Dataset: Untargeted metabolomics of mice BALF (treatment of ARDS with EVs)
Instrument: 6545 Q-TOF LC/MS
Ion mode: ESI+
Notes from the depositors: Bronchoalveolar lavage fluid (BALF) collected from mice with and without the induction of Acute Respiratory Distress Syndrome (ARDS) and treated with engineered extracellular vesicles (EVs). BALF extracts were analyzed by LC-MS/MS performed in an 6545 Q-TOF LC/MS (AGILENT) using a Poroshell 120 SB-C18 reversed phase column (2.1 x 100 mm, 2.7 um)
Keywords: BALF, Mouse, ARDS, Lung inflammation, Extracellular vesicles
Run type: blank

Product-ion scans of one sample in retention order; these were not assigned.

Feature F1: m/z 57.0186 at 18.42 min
{55.055, 1000}

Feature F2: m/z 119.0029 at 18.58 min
{54.949, 116}
{56.932, 56}
{56.940, 104}
{56.964, 59}
{57.018, 32}
{58.063, 96}
{58.968, 39}
{59.072, 24}
{60.078, 301}
{60.957, 117}
{60.986, 693}
{62.982, 553}
{68.982, 743}
{71.098, 34}
{72.939, 73}
{72.986, 68}
{75.003, 90}
{80.991, 143}
{81.963, 78}
{84.959, 411}
{85.961, 67}
{86.958, 1000}
{88.969, 39}
{88.999, 453}
{90.903, 44}
{92.029, 114}
{101.009, 66}
{119.004, 59}

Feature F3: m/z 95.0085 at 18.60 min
{62.981, 82}
{75.003, 8}
{76.996, 105}
{77.105, 9}
{84.959, 14}
{85.991, 153}
{92.994, 173}
{95.008, 1000}

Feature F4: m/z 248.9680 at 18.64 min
{56.057, 128}
{58.065, 434}
{72.933, 391}
{84.961, 974}
{142.919, 214}
{142.970, 328}
{145.984, 242}
{154.900, 189}
{156.892, 433}
{158.865, 516}
{170.934, 387}
{182.936, 432}
{184.884, 373}
{185.024, 175}
{186.905, 762}
{188.967, 163}
{198.932, 688}
{200.954, 278}
{202.936, 247}
{202.959, 134}
{212.943, 1000}
{212.998, 176}
{216.910, 338}
{216.940, 718}
{217.936, 212}
{230.854, 375}
{230.959, 407}
{231.017, 259}

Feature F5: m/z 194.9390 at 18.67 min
{72.989, 41}
{84.958, 83}
{116.988, 135}
{130.964, 174}
{130.999, 9}
{148.960, 224}
{148.999, 60}
{162.908, 31}
{162.992, 332}
{163.016, 98}
{163.974, 99}
{167.929, 226}
{167.999, 16}
{176.951, 154}
{176.990, 179}
{177.034, 203}
{177.143, 46}
{177.174, 48}
{185.977, 80}
{194.936, 1000}

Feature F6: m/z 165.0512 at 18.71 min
{56.942, 370}
{73.003, 87}
{84.959, 170}
{86.952, 504}
{87.021, 141}
{88.969, 1000}
{88.999, 111}
{89.951, 119}
{100.931, 441}
{100.953, 99}
{102.940, 159}
{102.947, 117}
{102.971, 79}
{103.015, 906}
{106.963, 95}
{116.993, 104}
{117.030, 608}
{119.008, 69}
{128.940, 88}
{132.902, 414}
{132.987, 119}
{133.024, 186}
{135.027, 102}
{139.951, 105}
{146.938, 85}
{146.960, 161}
{147.006, 69}
{147.038, 87}

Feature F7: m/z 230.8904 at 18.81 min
{85.942, 32}
{156.892, 44}
{166.967, 84}
{180.974, 63}
{184.936, 43}
{198.941, 904}
{198.982, 210}
{199.015, 113}
{212.920, 146}
{212.949, 79}
{213.000, 20}
{214.953, 58}
{230.891, 1000}

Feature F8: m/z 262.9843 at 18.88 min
{84.960, 1000}
{85.007, 29}
{101.941, 69}
{124.921, 84}
{142.928, 90}
{144.937, 41}
{154.901, 53}
{156.889, 261}
{157.883, 89}
{168.865, 80}
{170.931, 111}
{180.920, 23}
{182.983, 77}
{186.902, 324}
{187.894, 33}
{196.893, 33}
{196.949, 129}
{198.940, 258}
{198.977, 182}
{212.943, 344}
{219.919, 144}
{226.906, 162}
{226.932, 36}
{226.959, 84}
{229.851, 52}
{230.955, 121}
{244.937, 145}
{244.963, 163}

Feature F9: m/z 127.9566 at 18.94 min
{71.927, 55}
{81.950, 80}
{84.957, 329}
{99.043, 178}
{99.934, 417}
{108.030, 101}
{109.024, 30}
{110.028, 25}
{116.931, 158}
{118.946, 98}
{127.956, 1000}

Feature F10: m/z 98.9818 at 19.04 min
{69.033, 60}
{70.980, 590}
{71.048, 57}
{75.979, 27}
{80.972, 90}
{82.960, 73}
{84.958, 68}
{89.976, 44}
{98.984, 1000}

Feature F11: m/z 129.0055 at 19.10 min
{56.942, 442}
{68.941, 29}
{68.982, 172}
{76.995, 112}
{79.010, 51}
{82.991, 48}
{83.009, 87}
{84.959, 194}
{85.014, 179}
{96.937, 51}
{97.004, 1000}
{100.931, 77}
{100.953, 63}
{109.024, 34}
{111.078, 32}

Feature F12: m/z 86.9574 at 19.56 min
{68.982, 1000}

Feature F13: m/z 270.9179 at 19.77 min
{224.911, 103}
{224.977, 7}
{238.940, 46}
{245.897, 170}
{251.874, 154}
{252.930, 46}
{252.976, 30}
{253.877, 23}
{260.891, 44}
{264.873, 90}
{270.919, 1000}

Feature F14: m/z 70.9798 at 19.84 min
{70.940, 35}
{70.980, 297}
{71.014, 44}
{71.049, 1000}
{71.083, 21}
{71.095, 13}

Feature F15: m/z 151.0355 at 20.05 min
{56.939, 114}
{56.966, 86}
{60.938, 66}
{68.982, 59}
{75.001, 155}
{77.007, 160}
{82.959, 94}
{84.959, 75}
{86.954, 72}
{88.882, 90}
{88.911, 192}
{88.951, 45}
{88.970, 125}
{88.998, 396}
{93.015, 183}
{103.014, 1000}
{104.958, 257}
{106.955, 132}
{109.959, 184}
{118.922, 470}
{119.011, 193}
{121.011, 269}
{122.948, 395}
{123.007, 173}
{132.904, 268}
{132.986, 151}
{133.023, 262}
{133.061, 93}

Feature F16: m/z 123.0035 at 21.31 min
{68.982, 12}
{75.002, 35}
{84.959, 8}
{86.992, 36}
{88.991, 29}
{90.900, 32}
{93.012, 68}
{94.955, 29}
{95.007, 222}
{104.965, 131}
{104.999, 40}
{108.933, 32}
{113.019, 31}
{123.003, 1000}

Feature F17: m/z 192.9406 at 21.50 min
{84.960, 1000}
{84.999, 20}
{96.937, 42}
{102.967, 105}
{104.994, 40}
{116.972, 20}
{118.941, 90}
{127.949, 26}
{128.966, 196}
{130.979, 160}
{146.900, 70}
{146.914, 167}
{146.932, 182}
{156.967, 122}
{158.903, 50}
{164.964, 64}
{172.984, 38}
{174.966, 54}
{192.941, 191}

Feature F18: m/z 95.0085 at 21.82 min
{75.001, 103}
{76.996, 127}
{77.021, 5}
{84.961, 43}
{92.993, 76}
{95.009, 1000}

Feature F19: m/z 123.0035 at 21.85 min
{64.996, 39}
{66.986, 67}
{72.986, 33}
{76.998, 53}
{77.954, 93}
{78.948, 75}
{86.993, 83}
{92.992, 64}
{95.008, 1000}
{95.049, 20}
{104.995, 26}
{123.003, 836}

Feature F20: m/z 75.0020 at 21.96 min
{56.947, 5}
{75.003, 1000}

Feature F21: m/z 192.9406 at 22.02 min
{84.960, 1000}
{100.932, 45}
{104.939, 123}
{115.986, 23}
{116.907, 87}
{118.911, 124}
{128.965, 64}
{136.928, 59}
{139.004, 110}
{142.993, 52}
{146.940, 36}
{156.955, 107}
{160.931, 55}
{162.917, 130}
{163.934, 32}
{172.937, 133}
{174.892, 29}
{174.966, 342}
{175.000, 62}
{192.941, 96}

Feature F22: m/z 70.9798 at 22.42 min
{56.964, 97}
{63.277, 51}
{70.980, 1000}

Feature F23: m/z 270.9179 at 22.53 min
{188.937, 43}
{220.864, 80}
{224.894, 71}
{224.914, 89}
{252.916, 57}
{252.943, 60}
{253.236, 22}
{253.269, 22}
{253.903, 14}
{260.891, 155}
{260.975, 6}
{270.915, 1000}

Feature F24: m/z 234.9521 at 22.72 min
{84.957, 200}
{98.983, 70}
{109.026, 169}
{145.019, 167}
{170.933, 255}
{170.986, 253}
{184.960, 41}
{188.952, 272}
{190.943, 249}
{198.930, 798}
{199.081, 49}
{199.130, 21}
{216.939, 1000}

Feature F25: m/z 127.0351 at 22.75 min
{70.980, 104}
{75.002, 77}
{92.991, 45}
{95.008, 205}
{95.050, 13}
{98.934, 39}
{98.951, 16}
{108.987, 53}
{109.023, 620}
{127.035, 1000}

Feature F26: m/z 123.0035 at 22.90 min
{64.999, 9}
{86.964, 75}
{86.993, 48}
{90.957, 21}
{90.980, 46}
{92.991, 33}
{93.008, 8}
{95.008, 165}
{96.996, 39}
{104.974, 56}
{105.001, 101}
{105.027, 8}
{108.943, 48}
{123.003, 1000}

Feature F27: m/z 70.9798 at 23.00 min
{51.021, 91}
{55.211, 25}
{70.980, 1000}

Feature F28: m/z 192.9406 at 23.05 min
{84.958, 40}
{146.956, 112}
{147.075, 29}
{160.979, 45}
{165.902, 114}
{169.920, 170}
{169.946, 26}
{172.985, 33}
{174.935, 125}
{174.952, 131}
{174.972, 52}
{174.995, 124}
{175.058, 5}
{176.136, 38}
{184.943, 41}
{184.961, 11}
{192.939, 1000}

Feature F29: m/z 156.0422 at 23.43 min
{56.963, 101}
{84.961, 200}
{96.992, 53}
{112.053, 293}
{118.960, 135}
{118.980, 24}
{120.010, 72}
{156.041, 1000}

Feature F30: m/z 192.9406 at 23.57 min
{56.964, 23}
{57.073, 55}
{80.086, 35}
{84.960, 1000}
{85.009, 20}
{100.989, 130}
{104.968, 24}
{114.985, 28}
{115.012, 41}
{118.942, 70}
{142.948, 129}
{146.935, 191}
{146.958, 89}
{146.975, 134}
{155.918, 26}
{156.973, 53}
{160.979, 46}
{164.941, 57}
{174.962, 72}
{174.978, 149}
